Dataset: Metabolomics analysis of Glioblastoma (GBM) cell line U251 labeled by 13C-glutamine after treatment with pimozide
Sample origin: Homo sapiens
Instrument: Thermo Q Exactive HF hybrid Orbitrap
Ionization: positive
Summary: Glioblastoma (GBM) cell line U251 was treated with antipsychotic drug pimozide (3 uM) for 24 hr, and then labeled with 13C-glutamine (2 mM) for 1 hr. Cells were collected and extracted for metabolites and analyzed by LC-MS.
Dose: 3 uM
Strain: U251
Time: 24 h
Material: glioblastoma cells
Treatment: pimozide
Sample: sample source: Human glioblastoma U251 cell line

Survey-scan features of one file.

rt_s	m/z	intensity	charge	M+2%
347	279.159	2.1e5	-	-
347	434.166	2.0e5	-	-
347	160.108	6.7e5	-	-
347	227.042	2.3e5	-	-
348	189.087	6.9e5	-	-
348	426.210	5.5e5	-	-
348	544.274	1.7e5	-	-
348	428.225	3.3e5	-	-
348	470.237	2.8e5	-	-
348	528.280	2.7e5	-	-
348	354.164	2.7e5	-	-
348	486.268	2.2e5	-	-
348	550.162	1.6e5	-	-
348	280.026	2.4e5	-	-
348	410.215	2.3e5	-	-
348	454.240	2.0e5	-	-
348	414.210	5.0e5	1	-
348	484.251	3.8e5	-	-
348	514.263	2.3e5	-	-
348	438.210	2.0e5	-	-
348	150.063	1.9e5	-	-
348	105.070	1.8e5	-	-
348	152.056	1.1e6	-	-
348	472.252	5.9e5	-	-
348	290.085	5.8e5	-	-
348	331.164	4.1e5	-	-
348	326.206	2.3e5	-	-
348	218.129	6.2e5	-	-
348	61.162	1.9e5	-	-
348	93.070	4.0e5	-	-
348	204.042	8.2e5	-	-
348	268.104	6.4e5	-	-
348	500.247	5.7e5	-	-
348	546.290	4.1e5	-	-
348	102.046	3.2e5	-	-
348	77.039	2.3e5	-	-
348	602.317	2.2e5	-	-
349	210.050	9.6e5	-	-
349	91.054	8.8e5	-	-
349	118.065	8.4e5	-	-
349	273.048	5.5e5	-	-
349	257.074	4.2e5	-	-
349	400.170	4.0e5	-	-
349	397.110	2.2e5	-	-
349	306.059	8.2e5	-	-
349	121.078	4.2e5	-	-
349	574.283	3.1e5	-	-
349	440.226	3.0e5	-	-
349	562.283	3.9e5	-	-
349	558.289	2.9e5	-	-
349	488.247	7.4e5	1	-
349	502.263	3.5e5	-	-
349	119.073	2.3e5	-	-
349	501.252	1.9e5	-	-
349	560.304	1.7e5	-	-
349	232.024	1.7e5	-	-
350	222.112	3.8e5	-	-
350	174.077	3.5e5	-	-
350	74.096	6.3e5	-	-
350	620.324	1.8e5	-	-
350	109.065	1.9e5	-	-
350	237.087	6.7e5	-	-
350	181.108	3.0e5	-	-
350	229.154	2.6e5	-	-
351	209.092	1.4e6	1	-
351	130.159	5.2e5	-	-
351	217.118	1.7e5	-	-
351	354.133	1.7e5	-	-
352	345.151	3.0e5	-	-
352	139.050	2.0e5	-	-
352	271.115	3.5e5	-	-
352	285.130	2.4e5	-	-
352	354.211	1.9e5	-	-
352	287.089	1.7e5	-	-
352	269.136	1.7e5	-	-
352	403.193	1.6e5	-	-
352	132.077	3.2e5	-	-
352	162.058	1.8e5	-	-
352	361.125	1.8e5	-	-
352	152.070	3.4e5	-	-
352	329.156	3.1e5	1	-
353	147.121	6.9e5	-	-
353	219.079	3.1e5	1	-
353	230.121	1.7e5	-	-
354	233.095	2.9e5	-	-
354	554.312	1.9e5	2	-
354	178.086	4.5e5	1	-
354	410.238	2.4e5	-	-
354	267.058	4.3e5	-	-
354	524.306	3.6e5	-	-
354	352.193	3.3e5	-	-
354	568.331	2.5e5	-	-
354	404.227	2.4e5	-	-
354	332.206	1.7e5	-	-
354	484.274	1.7e5	-	-
354	221.092	6.0e5	-	-
354	296.258	2.6e5	-	-
354	420.258	2.4e5	-	-
354	602.336	2.3e5	-	-
354	283.032	1.9e5	-	-
